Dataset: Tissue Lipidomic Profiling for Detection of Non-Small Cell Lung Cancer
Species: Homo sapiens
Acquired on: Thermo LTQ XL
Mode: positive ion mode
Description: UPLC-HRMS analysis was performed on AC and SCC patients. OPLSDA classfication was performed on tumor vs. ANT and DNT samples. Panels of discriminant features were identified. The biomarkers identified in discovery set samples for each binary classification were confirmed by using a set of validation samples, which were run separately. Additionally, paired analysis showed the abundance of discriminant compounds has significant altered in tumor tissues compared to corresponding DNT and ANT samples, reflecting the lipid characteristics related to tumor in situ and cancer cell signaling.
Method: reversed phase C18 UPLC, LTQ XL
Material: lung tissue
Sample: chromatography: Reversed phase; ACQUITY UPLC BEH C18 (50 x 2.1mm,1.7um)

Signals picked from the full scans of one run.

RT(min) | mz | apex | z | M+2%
12.13 | 826.6285 | 4.0e4 | 1 | -
12.13 | 754.5606 | 3.7e4 | - | -
12.13 | 172.3596 | 3.5e4 | - | -
12.13 | 796.6352 | 1.9e4 | - | -
12.15 | 762.5361 | 1.0e5 | 1 | -
12.15 | 762.7085 | 4.7e4 | - | -
12.15 | 788.5032 | 4.5e4 | - | -
12.15 | 788.5190 | 4.4e4 | - | -
12.15 | 762.4542 | 4.3e4 | 1 | -
12.15 | 762.8617 | 3.0e4 | - | -
12.15 | 762.3550 | 2.7e4 | 3 | -
12.15 | 759.6144 | 2.7e4 | - | -
12.15 | 796.5484 | 2.5e4 | 1 | -
12.15 | 429.6466 | 2.5e4 | - | -
12.15 | 618.6882 | 2.4e4 | - | -
12.15 | 762.3379 | 2.3e4 | - | -
12.15 | 765.0521 | 2.0e4 | - | -
12.15 | 759.6761 | 2.0e4 | - | -
12.15 | 762.8064 | 2.0e4 | - | -
12.15 | 762.9318 | 1.9e4 | - | -
12.16 | 822.5971 | 4.6e4 | 1 | -
12.16 | 762.3930 | 2.9e4 | - | -
12.16 | 762.9111 | 2.4e4 | - | -
12.16 | 1253.8061 | 1.9e4 | - | -
12.16 | 199.0772 | 1.8e4 | - | -
12.18 | 789.5392 | 3.2e4 | - | -
12.18 | 788.9363 | 2.7e4 | - | -
12.18 | 768.5785 | 1.9e4 | - | -
12.19 | 788.6742 | 9.5e4 | - | -
12.19 | 788.7601 | 5.4e4 | - | -
12.19 | 172.2483 | 4.6e4 | - | -
12.19 | 804.5867 | 2.9e4 | - | -
12.19 | 788.3492 | 2.1e4 | - | -
12.21 | 175.2503 | 3.1e4 | - | -
12.21 | 193.8638 | 2.7e4 | - | -
12.21 | 818.5636 | 2.6e4 | - | -
12.21 | 814.6032 | 2.0e4 | - | -
12.22 | 655.5329 | 4.3e4 | 1 | -
12.22 | 777.5835 | 3.9e4 | - | -
12.22 | 788.3918 | 3.7e4 | 2 | -
12.22 | 796.3262 | 2.9e4 | - | -
12.22 | 738.6034 | 2.6e4 | 1 | -
12.22 | 638.5618 | 1.8e4 | - | -
12.24 | 175.1392 | 1.0e5 | - | -
12.24 | 788.4940 | 8.8e4 | - | -
12.24 | 197.1529 | 7.0e4 | - | -
12.24 | 788.8767 | 3.9e4 | - | -
12.24 | 788.3759 | 3.3e4 | 2 | -
12.24 | 790.6866 | 2.8e4 | 2 | -
12.24 | 788.9725 | 2.6e4 | 2 | -
12.24 | 788.3355 | 2.5e4 | - | -
12.24 | 618.6696 | 2.2e4 | - | -
12.24 | 789.9624 | 1.9e4 | - | -
12.24 | 789.3527 | 1.8e4 | 2 | -
12.25 | 199.0813 | 4.7e4 | - | -
12.25 | 798.6062 | 4.5e4 | - | -
12.25 | 788.8505 | 4.3e4 | 1 | -
12.25 | 788.3527 | 3.6e4 | 2 | -
12.25 | 788.9842 | 2.5e4 | 2 | -
12.25 | 785.5979 | 2.0e4 | - | -
12.25 | 789.2105 | 2.0e4 | - | -
12.26 | 811.5996 | 1.2e5 | - | -
12.26 | 776.5801 | 7.3e4 | - | -
12.26 | 283.7345 | 6.8e4 | - | -
12.26 | 197.4073 | 4.6e4 | - | -
12.26 | 788.8666 | 3.9e4 | 2 | -
12.26 | 787.6173 | 3.3e4 | 2 | -
12.26 | 796.3139 | 3.2e4 | - | -
12.26 | 789.8654 | 2.9e4 | - | -
12.26 | 815.6789 | 2.8e4 | - | -
12.26 | 789.0315 | 2.7e4 | 2 | -
12.26 | 795.0870 | 2.0e4 | - | -
12.28 | 175.2509 | 1.5e5 | - | -
12.28 | 592.5652 | 6.4e4 | 1 | -
12.28 | 811.6270 | 6.3e4 | - | -
12.28 | 763.6289 | 4.7e4 | - | -
12.28 | 796.5614 | 4.3e4 | - | -
12.28 | 826.5692 | 3.9e4 | 1 | -
12.28 | 800.1051 | 3.5e4 | - | -
12.28 | 789.9068 | 2.9e4 | - | -
12.28 | 788.9132 | 2.5e4 | 3 | -
12.28 | 788.2080 | 2.3e4 | - | -
12.28 | 789.4329 | 2.3e4 | 3 | -
12.28 | 846.6672 | 2.2e4 | - | -
12.28 | 618.6558 | 2.2e4 | - | -
12.28 | 788.2567 | 1.9e4 | - | -
12.28 | 811.5716 | 1.9e4 | - | -
12.28 | 315.6423 | 1.8e4 | - | -
12.29 | 788.5608 | 1.7e5 | 1 | -
12.29 | 175.1395 | 1.6e5 | - | -
12.29 | 788.5332 | 1.1e5 | 1 | -
12.29 | 788.7160 | 1.0e5 | - | -
12.29 | 811.7177 | 4.6e4 | 1 | -
12.29 | 199.0821 | 4.0e4 | - | -
12.29 | 762.5514 | 3.5e4 | - | -
12.29 | 788.8919 | 3.2e4 | 2 | -
12.29 | 175.3617 | 3.1e4 | - | -
12.29 | 619.5841 | 2.7e4 | - | -
12.29 | 788.3383 | 2.7e4 | 2 | -
12.29 | 788.2687 | 2.5e4 | - | -
12.29 | 788.3033 | 2.4e4 | 2 | -
12.29 | 789.1716 | 2.3e4 | 3 | -
12.29 | 788.1811 | 2.2e4 | - | -
12.29 | 788.1405 | 2.0e4 | - | -
12.31 | 197.1567 | 1.6e5 | - | -
12.31 | 788.4458 | 5.1e4 | 3 | -
12.31 | 789.5050 | 4.6e4 | 1 | -
12.31 | 788.4034 | 4.3e4 | 3 | -
12.31 | 197.2820 | 3.5e4 | - | -
12.31 | 788.3672 | 3.5e4 | 3 | -
12.31 | 788.2263 | 2.2e4 | - | -
12.31 | 789.1987 | 2.1e4 | - | -
12.31 | 789.1285 | 1.8e4 | 3 | -
12.31 | 790.0036 | 1.8e4 | 2 | -
12.32 | 788.6905 | 1.4e5 | 1 | 18
12.32 | 788.7327 | 9.9e4 | 1 | -
12.32 | 788.5078 | 7.7e4 | 1 | 20
12.32 | 788.4652 | 6.7e4 | 3 | -
12.32 | 199.0841 | 5.2e4 | - | -
12.32 | 788.7761 | 5.1e4 | 1 | -
12.32 | 789.4959 | 4.5e4 | - | -
12.32 | 788.8154 | 4.0e4 | - | -
12.32 | 788.3263 | 3.9e4 | 2 | -
12.32 | 788.4122 | 3.6e4 | 3 | -
12.32 | 788.9505 | 2.9e4 | 2 | -
12.32 | 789.7658 | 2.6e4 | - | -
12.32 | 789.0188 | 2.5e4 | 3 | -
12.32 | 789.8305 | 2.4e4 | - | -
12.32 | 789.9375 | 2.4e4 | - | -
12.34 | 788.5476 | 1.8e5 | 1 | -
12.34 | 788.6990 | 1.3e5 | 1 | 19
12.34 | 273.4869 | 5.0e4 | - | -
12.34 | 837.6632 | 3.7e4 | - | -
12.34 | 788.9034 | 3.1e4 | - | -
12.34 | 789.8392 | 2.7e4 | - | -
12.34 | 788.2825 | 2.6e4 | 1 | -
12.34 | 790.5301 | 2.1e4 | 3 | -
12.34 | 788.2365 | 2.0e4 | - | -
12.35 | 814.6733 | 2.0e5 | - | -
12.35 | 788.6844 | 1.6e5 | 1 | 16
12.35 | 789.5477 | 8.4e4 | - | -
12.35 | 812.6315 | 4.6e4 | - | -
12.35 | 199.0873 | 3.6e4 | - | -
12.35 | 790.5738 | 2.8e4 | - | -
12.35 | 788.2917 | 2.8e4 | 2 | -
12.35 | 788.3808 | 2.8e4 | - | -
12.35 | 788.3137 | 2.4e4 | - | -
12.35 | 788.9204 | 2.4e4 | - | -
12.35 | 789.9467 | 2.3e4 | 1 | -
12.35 | 796.5490 | 1.9e4 | - | -
12.35 | 788.2497 | 1.9e4 | - | -
12.37 | 788.5136 | 7.7e4 | - | -
12.37 | 812.6478 | 6.5e4 | - | -
12.37 | 618.5809 | 5.4e4 | - | -
12.37 | 789.7183 | 4.9e4 | - | -
12.37 | 799.6076 | 3.7e4 | - | -
12.37 | 814.6923 | 2.9e4 | - | -
12.37 | 789.4560 | 2.1e4 | 3 | -
12.37 | 789.8018 | 2.0e4 | - | -
12.38 | 811.6942 | 1.4e5 | 1 | -
12.38 | 811.7058 | 1.3e5 | 1 | -
12.38 | 197.1564 | 9.5e4 | - | -
12.38 | 811.6332 | 9.0e4 | 1 | -
12.38 | 811.7404 | 3.7e4 | - | -
12.38 | 764.6293 | 2.7e4 | - | -
12.38 | 789.7676 | 1.9e4 | - | -
12.38 | 811.1324 | 1.8e4 | - | -
12.40 | 838.6635 | 2.6e4 | 1 | -
12.40 | 202.9195 | 2.4e4 | - | -
12.41 | 833.6478 | 6.3e4 | 1 | -
12.41 | 800.6411 | 4.7e4 | - | -
12.41 | 788.4836 | 3.8e4 | 1 | -
12.41 | 798.6527 | 3.5e4 | - | -
12.41 | 1171.9547 | 2.5e4 | 1 | -
12.42 | 788.3406 | 2.2e4 | - | -
12.42 | 812.7423 | 2.1e4 | - | -
12.42 | 811.5815 | 1.9e4 | - | -
12.42 | 788.3548 | 1.9e4 | - | -
12.42 | 199.0899 | 1.8e4 | - | -
12.44 | 662.5708 | 1.0e5 | 1 | 7
12.47 | 970.7159 | 5.6e4 | 1 | -
12.47 | 644.5601 | 3.8e4 | - | -
12.47 | 796.6133 | 2.5e4 | 1 | -
12.47 | 716.5583 | 2.2e4 | - | -
12.47 | 836.6487 | 2.0e4 | - | -
12.47 | 648.5551 | 1.8e4 | 1 | -
12.51 | 644.5969 | 1.7e5 | 1 | 8
12.51 | 197.1563 | 5.7e4 | - | -
12.51 | 731.5775 | 2.3e4 | - | -
12.53 | 796.6157 | 2.6e4 | 1 | -
12.54 | 890.6607 | 1.1e5 | 1 | 15
12.54 | 788.5599 | 5.1e4 | 1 | -
12.54 | 814.6069 | 5.0e4 | 1 | -
12.56 | 1280.8544 | 6.9e4 | 1 | 26
12.57 | 762.6324 | 5.9e4 | 1 | -
12.57 | 730.5747 | 4.9e4 | - | -
12.57 | 197.1571 | 4.2e4 | - | -
12.57 | 837.6810 | 3.7e4 | 1 | -
12.57 | 815.6712 | 2.7e4 | - | -
12.59 | 121.1218 | 2.1e5 | - | -
